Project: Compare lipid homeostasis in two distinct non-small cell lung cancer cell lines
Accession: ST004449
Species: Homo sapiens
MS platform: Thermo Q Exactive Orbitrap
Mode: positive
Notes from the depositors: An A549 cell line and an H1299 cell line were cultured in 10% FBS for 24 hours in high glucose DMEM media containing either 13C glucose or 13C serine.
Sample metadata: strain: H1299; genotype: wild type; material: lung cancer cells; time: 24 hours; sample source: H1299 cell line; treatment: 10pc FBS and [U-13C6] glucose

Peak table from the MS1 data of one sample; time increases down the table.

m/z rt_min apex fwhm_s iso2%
856.582 13.77 3.9e5 5 -
1616.261 13.77 3.4e5 4 -
1560.100 13.78 5.8e5 3 -
551.503 13.78 3.8e5 5 -
893.930 13.78 3.8e5 17 -
1611.244 13.78 3.8e5 7 -
792.591 13.79 2.9e6 5 -
1554.149 13.79 1.5e6 6 90
1529.135 13.79 6.8e5 4 -
1640.265 13.79 3.6e5 5 -
819.631 13.80 3.3e6 5 -
913.642 13.80 7.6e5 6 56
756.612 13.80 6.4e5 7 -
728.550 13.80 5.9e5 5 -
910.632 13.80 5.7e5 4 -
1569.199 13.80 5.5e5 5 -
1615.257 13.80 4.4e5 4 -
628.517 13.80 4.1e5 4 -
714.543 13.80 3.3e5 9 -
1536.101 13.81 3.2e6 5 56
785.612 13.81 2.7e6 5 -
832.583 13.81 2.5e6 7 -
751.596 13.81 2.4e6 5 27
829.664 13.81 1.8e6 5 -
749.589 13.81 1.6e6 5 -
857.686 13.81 1.3e6 4 -
761.629 13.81 1.0e6 4 -
1512.100 13.81 1.0e6 5 72
1578.149 13.81 1.0e6 4 -
1596.195 13.81 1.0e6 6 80
864.832 13.81 7.4e5 22 -
630.545 13.81 6.7e5 4 -
742.467 13.81 6.2e5 5 -
806.510 13.81 5.2e5 6 -
1609.238 13.81 5.2e5 5 -
1606.228 13.81 4.7e5 5 -
818.590 13.81 4.1e5 6 -
1638.263 13.81 4.1e5 6 -
1565.186 13.81 3.2e5 3 -
818.570 13.82 8.7e5 5 -
